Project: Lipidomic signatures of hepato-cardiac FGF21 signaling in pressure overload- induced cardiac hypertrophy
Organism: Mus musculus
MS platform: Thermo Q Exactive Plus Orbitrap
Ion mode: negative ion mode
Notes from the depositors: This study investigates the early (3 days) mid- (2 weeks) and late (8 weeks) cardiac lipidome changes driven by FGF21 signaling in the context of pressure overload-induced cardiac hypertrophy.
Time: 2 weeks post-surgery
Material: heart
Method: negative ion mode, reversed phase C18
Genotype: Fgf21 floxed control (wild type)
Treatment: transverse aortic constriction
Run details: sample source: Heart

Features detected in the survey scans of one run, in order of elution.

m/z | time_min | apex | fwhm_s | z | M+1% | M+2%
505.012 | 6.67 | 7.2e4 | 22 | - | - | -
453.018 | 6.67 | 6.7e4 | 23 | - | - | -
489.018 | 6.67 | 6.5e4 | 3 | - | - | -
725.045 | 6.67 | 6.5e4 | 10 | - | - | -
341.858 | 6.68 | 1.1e5 | 11 | - | - | -
760.559 | 6.68 | 1.0e5 | 5 | - | - | -
229.009 | 6.68 | 8.8e4 | 23 | - | - | -
194.988 | 6.68 | 7.9e4 | 21 | - | - | -
363.009 | 6.68 | 7.6e4 | 18 | - | - | -
990.554 | 6.69 | 1.5e5 | 9 | - | - | -
305.023 | 6.69 | 1.0e5 | 26 | - | - | -
455.014 | 6.69 | 1.0e5 | 27 | - | - | -
268.986 | 6.69 | 9.2e4 | 20 | - | - | -
345.018 | 6.69 | 7.2e4 | 6 | - | - | -
320.998 | 6.69 | 6.8e4 | 15 | - | - | -
445.012 | 6.69 | 6.7e4 | 24 | - | - | -
507.028 | 6.69 | 6.7e4 | 20 | - | - | -
283.001 | 6.70 | 1.1e5 | 28 | - | - | -
497.025 | 6.70 | 1.0e5 | 24 | - | - | -
212.910 | 6.70 | 8.4e4 | 6 | - | - | -
515.015 | 6.70 | 8.0e4 | 24 | - | - | -
187.106 | 6.70 | 7.6e4 | 19 | - | - | -
481.030 | 6.70 | 7.4e4 | 20 | - | - | -
515.052 | 6.70 | 6.5e4 | 4 | - | - | -
615.029 | 6.70 | 6.3e4 | 12 | - | - | -
839.544 | 6.71 | 8.7e4 | 9 | - | - | -
559.022 | 6.71 | 7.0e4 | 14 | - | - | -
601.031 | 6.71 | 6.9e4 | 14 | - | - | -
814.541 | 6.71 | 6.5e4 | 9 | - | - | -
871.442 | 6.72 | 8.0e4 | 7 | - | - | -
190.993 | 6.72 | 6.5e4 | 24 | - | - | -
875.565 | 6.72 | 6.3e4 | 5 | - | - | -
413.026 | 6.73 | 1.1e5 | 11 | - | - | -
317.007 | 6.73 | 9.2e4 | 13 | - | - | -
773.534 | 6.73 | 8.6e4 | 8 | - | - | -
195.006 | 6.73 | 7.5e4 | 15 | - | - | -
395.035 | 6.73 | 6.9e4 | 11 | - | - | -
525.019 | 6.73 | 6.4e4 | 22 | - | - | -
659.514 | 6.75 | 1.1e5 | 9 | - | - | -
519.027 | 6.75 | 9.7e4 | 25 | - | - | -
276.992 | 6.75 | 9.6e4 | 15 | - | - | -
202.996 | 6.75 | 9.5e4 | 11 | - | - | -
461.044 | 6.75 | 6.8e4 | 3 | - | - | -
447.009 | 6.75 | 6.4e4 | 13 | - | - | -
201.858 | 6.76 | 1.2e5 | 11 | - | - | -
235.003 | 6.76 | 1.0e5 | 14 | - | - | -
245.004 | 6.76 | 7.6e4 | 7 | - | - | -
221.004 | 6.76 | 6.8e4 | 23 | - | - | -
873.551 | 6.76 | 6.8e4 | 7 | - | - | -
298.996 | 6.76 | 6.7e4 | 22 | - | - | -
844.550 | 6.77 | 2.4e5 | 9 | 1 | 47 | -
473.283 | 6.77 | 9.4e4 | 23 | - | - | -
252.994 | 6.77 | 9.3e4 | 12 | - | - | -
300.992 | 6.77 | 7.8e4 | 22 | - | - | -
249.019 | 6.77 | 7.2e4 | 12 | - | - | -
599.035 | 6.77 | 7.0e4 | 18 | - | - | -
417.001 | 6.77 | 6.9e4 | 9 | - | - | -
856.511 | 6.78 | 1.2e5 | 9 | 1 | 52 | -
367.004 | 6.78 | 9.3e4 | 11 | - | - | -
772.530 | 6.78 | 8.2e4 | 7 | - | - | -
253.010 | 6.78 | 7.6e4 | 15 | - | - | -
700.493 | 6.78 | 6.6e4 | 5 | - | - | -
537.039 | 6.78 | 6.4e4 | 10 | - | - | -
231.931 | 6.79 | 2.6e5 | 17 | - | - | -
605.027 | 6.79 | 7.5e4 | 22 | - | - | -
944.476 | 6.79 | 7.2e4 | 4 | - | - | -
521.044 | 6.79 | 6.9e4 | 15 | - | - | -
595.023 | 6.79 | 6.7e4 | 21 | - | - | -
325.185 | 6.80 | 1.5e5 | 30 | - | - | -
339.200 | 6.80 | 9.9e4 | 10 | - | - | -
859.444 | 6.80 | 9.7e4 | 8 | - | - | -
559.041 | 6.80 | 8.6e4 | 16 | - | - | -
493.013 | 6.80 | 6.6e4 | 18 | - | - | -
198.863 | 6.80 | 6.4e4 | 10 | - | - | -
258.901 | 6.81 | 1.8e5 | 12 | - | - | -
311.169 | 6.81 | 1.3e5 | 19 | - | - | -
200.118 | 6.81 | 1.2e5 | 26 | - | - | -
791.708 | 6.81 | 1.2e5 | 10 | 1 | 39 | -
832.424 | 6.81 | 1.0e5 | 9 | 1 | 52 | -
555.029 | 6.81 | 8.9e4 | 15 | - | - | -
216.992 | 6.81 | 7.5e4 | 4 | - | - | -
463.003 | 6.81 | 6.6e4 | 13 | - | - | -
890.465 | 6.82 | 1.1e5 | 8 | 1 | 52 | -
205.008 | 6.82 | 8.9e4 | 21 | - | - | -
299.016 | 6.82 | 7.8e4 | 13 | - | - | -
511.021 | 6.82 | 7.3e4 | 25 | - | - | -
365.005 | 6.82 | 7.0e4 | 9 | - | - | -
605.044 | 6.82 | 6.7e4 | 19 | - | - | -
848.582 | 6.82 | 6.7e4 | 4 | - | - | -
170.990 | 6.82 | 6.7e4 | 14 | - | - | -
603.047 | 6.82 | 6.3e4 | 11 | - | - | -
187.941 | 6.84 | 1.1e5 | 15 | - | - | -
551.033 | 6.84 | 1.1e5 | 6 | - | - | -
389.006 | 6.84 | 8.7e4 | 15 | - | - | -
379.004 | 6.84 | 8.2e4 | 3 | - | - | -
180.991 | 6.84 | 7.2e4 | 21 | - | - | -
810.567 | 6.85 | 2.6e5 | 10 | 1 | 59 | -
780.518 | 6.85 | 9.6e4 | 10 | - | - | -
285.001 | 6.85 | 9.2e4 | 11 | - | - | -
655.060 | 6.85 | 7.4e4 | 11 | - | - | -
